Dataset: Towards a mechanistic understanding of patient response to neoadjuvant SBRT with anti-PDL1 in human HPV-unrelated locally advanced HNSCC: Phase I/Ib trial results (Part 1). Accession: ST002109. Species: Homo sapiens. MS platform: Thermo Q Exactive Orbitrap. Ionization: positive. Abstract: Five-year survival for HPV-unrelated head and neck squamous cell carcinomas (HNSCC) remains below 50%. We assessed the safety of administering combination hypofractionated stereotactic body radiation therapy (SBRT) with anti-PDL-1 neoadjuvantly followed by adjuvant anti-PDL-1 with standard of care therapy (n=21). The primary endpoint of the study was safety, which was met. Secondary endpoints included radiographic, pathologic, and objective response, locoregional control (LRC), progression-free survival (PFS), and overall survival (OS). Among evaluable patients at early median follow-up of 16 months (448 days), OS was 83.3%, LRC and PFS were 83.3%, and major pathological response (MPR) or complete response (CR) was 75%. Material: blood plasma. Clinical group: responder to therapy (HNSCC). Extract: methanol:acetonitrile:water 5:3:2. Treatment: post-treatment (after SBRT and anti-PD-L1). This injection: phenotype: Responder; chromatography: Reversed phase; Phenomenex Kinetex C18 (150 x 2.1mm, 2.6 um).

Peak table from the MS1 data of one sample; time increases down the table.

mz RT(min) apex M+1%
300.289 2.11 4.3e4 -
282.279 2.11 4.3e4 -
177.054 2.11 2.7e4 -
311.185 2.11 2.5e4 -
223.096 2.11 1.5e4 -
194.154 2.11 1.2e4 -
190.050 2.11 9.2e3 -
83.087 2.11 5.0e3 -
226.951 2.11 4.9e3 -
432.238 2.11 9.0e4 -
71.061 2.11 5.8e4 -
295.190 2.11 3.1e4 -
249.206 2.11 9.8e3 -
226.199 2.11 9.3e3 -
764.520 2.14 5.9e3 -
144.982 2.14 1.2e5 -
304.299 2.14 8.3e4 23
225.196 2.14 5.9e4 -
437.193 2.14 5.5e4 29
119.086 2.14 4.3e4 -
372.310 2.14 4.2e4 22
286.143 2.14 3.8e4 28
281.138 2.14 3.4e4 -
461.272 2.14 3.2e4 -
453.166 2.14 2.4e4 28
172.169 2.14 2.1e4 -
258.279 2.14 1.9e4 -
137.132 2.14 1.4e4 -
299.148 2.14 1.2e4 -
179.106 2.14 1.2e4 -
213.196 2.14 1.1e4 -
297.075 2.14 1.1e4 -
201.185 2.14 8.2e3 -
702.212 2.14 5.7e3 -
155.106 2.14 4.5e3 -
212.201 2.15 1.3e5 13
398.326 2.17 8.7e4 23
302.305 2.17 8.9e3 -
194.117 2.17 5.7e3 -
766.535 2.17 5.6e3 -
595.135 2.17 5.2e3 -
256.299 2.18 1.7e5 20
448.341 2.18 1.7e4 -
296.294 2.18 8.5e3 -
183.080 2.18 7.9e3 -
302.232 2.18 1.4e4 -
285.206 2.18 8.7e3 -
149.060 2.19 7.5e3 -
307.187 2.19 7.5e3 -
170.096 2.19 7.4e3 -
129.127 2.19 4.5e3 -
298.346 2.20 1.5e4 -
723.540 2.20 4.5e3 -
424.341 2.21 1.2e5 24
352.357 2.21 4.5e4 19
195.101 2.21 2.6e4 -
279.206 2.21 2.4e4 -
167.070 2.21 8.0e3 -
111.117 2.21 6.2e3 -
357.278 2.22 7.7e3 -
281.164 2.23 3.9e4 20
224.067 2.23 7.2e3 -
132.085 2.23 5.3e3 -
196.119 2.23 5.0e3 -
186.185 2.24 1.0e4 -
241.074 2.24 9.1e3 -
86.084 2.25 7.8e3 -
342.336 2.25 5.9e3 -
617.179 2.25 6.0e3 -
450.357 2.26 1.9e4 -
310.310 2.26 6.3e3 -
147.077 2.27 9.0e3 -
114.063 2.27 5.5e3 -
103.956 2.27 5.1e3 -
616.176 2.28 1.4e4 -
98.985 2.28 1.0e4 -
267.172 2.29 8.0e4 13
235.169 2.29 1.7e4 -
140.011 2.29 1.6e4 -
219.195 2.29 9.5e3 -
220.083 2.29 7.5e3 -
783.068 2.29 7.4e3 -
619.490 2.29 5.4e3 -
332.331 2.30 4.1e4 28
227.154 2.30 4.9e3 -
163.075 2.31 1.5e4 -
365.136 2.31 1.4e4 -
402.358 2.32 1.0e4 -
595.136 2.32 7.7e3 -
172.169 2.32 5.9e3 -
89.060 2.32 5.7e3 -
83.486 2.32 2.3e4 -
595.156 2.32 9.5e3 -
181.026 2.32 7.6e3 -
400.342 2.33 1.4e5 28
126.103 2.33 7.7e4 -
399.250 2.33 2.1e4 -
166.086 2.33 1.1e4 -
221.084 2.33 1.1e4 -
239.095 2.33 1.1e4 -
